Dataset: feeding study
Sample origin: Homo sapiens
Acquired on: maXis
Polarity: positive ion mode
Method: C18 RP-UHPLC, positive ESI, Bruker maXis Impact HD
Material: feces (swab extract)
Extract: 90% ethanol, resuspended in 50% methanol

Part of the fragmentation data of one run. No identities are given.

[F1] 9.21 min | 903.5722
peak_mz, I(rel)
123.042, 102
131.069, 185
137.056, 53
193.086, 51
195.099, 52
209.076, 70
237.109, 52
251.126, 55
255.118, 68
267.121, 72
311.143, 57
471.221, 55
867.571, 55
903.570, 1000

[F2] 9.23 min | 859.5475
peak_mz, I(rel)
117.090, 56
123.042, 92
131.070, 196
137.057, 66
157.121, 48
181.083, 53
197.079, 71
209.079, 46
237.108, 59
251.124, 51
253.103, 46
823.528, 55
858.014, 87
859.544, 1000

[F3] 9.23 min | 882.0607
peak_mz, I(rel)
115.075, 45
123.042, 67
123.080, 64
131.070, 132
177.087, 40
181.083, 63
197.076, 62
209.078, 76
253.105, 50
255.119, 48
267.122, 41
845.544, 41
879.581, 46
882.059, 1000

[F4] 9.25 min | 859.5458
peak_mz, I(rel)
117.091, 50
123.040, 87
131.071, 117
137.056, 42
157.123, 43
195.098, 70
197.077, 48
237.108, 70
255.118, 49
295.151, 44
443.216, 44
455.221, 44
858.018, 66
859.542, 1000

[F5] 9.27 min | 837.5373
peak_mz, I(rel)
115.077, 56
117.089, 66
123.042, 114
131.070, 96
137.057, 79
177.090, 56
181.086, 65
195.100, 62
197.077, 56
237.113, 77
255.121, 61
329.154, 56
802.024, 78
837.530, 1000

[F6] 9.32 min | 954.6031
peak_mz, I(rel)
113.060, 49
117.092, 62
123.040, 81
123.078, 47
131.070, 259
175.131, 49
181.082, 59
193.114, 45
195.095, 62
197.079, 64
209.078, 61
237.106, 65
952.622, 47
954.597, 1000

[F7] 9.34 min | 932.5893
peak_mz, I(rel)
103.074, 57
117.091, 74
123.041, 88
131.069, 299
137.056, 72
175.132, 81
181.082, 64
195.097, 70
197.077, 103
255.119, 65
267.118, 71
459.219, 60
929.572, 69
932.584, 1000

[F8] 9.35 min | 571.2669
peak_mz, I(rel)
123.040, 1000
123.078, 490
137.055, 404
179.066, 378
181.082, 365
195.098, 363
197.077, 448
209.078, 450
237.110, 410
255.118, 461
295.150, 342
311.146, 404
313.160, 382
329.153, 445

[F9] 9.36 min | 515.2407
peak_mz, I(rel)
123.042, 1000
123.080, 686
137.057, 374
179.068, 313
181.082, 648
193.082, 391
195.099, 513
197.077, 462
209.076, 497
255.121, 458
267.120, 339
271.112, 339
311.144, 315
513.385, 439

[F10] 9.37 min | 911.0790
peak_mz, I(rel)
117.090, 53
123.041, 101
131.069, 185
137.056, 61
181.083, 67
197.077, 80
209.076, 50
253.103, 56
255.116, 56
267.118, 54
461.229, 61
515.245, 52
874.564, 74
911.077, 1000

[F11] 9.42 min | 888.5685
peak_mz, I(rel)
117.091, 69
123.043, 78
123.081, 76
131.070, 115
137.057, 105
157.121, 70
175.132, 92
181.081, 67
197.076, 74
251.125, 71
255.121, 81
471.217, 77
887.042, 79
888.565, 1000

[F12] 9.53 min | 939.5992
peak_mz, I(rel)
117.092, 87
123.042, 107
123.079, 107
131.070, 228
175.132, 67
189.111, 53
197.078, 101
209.077, 95
211.095, 55
223.093, 51
255.123, 59
267.120, 79
471.214, 61
939.595, 1000
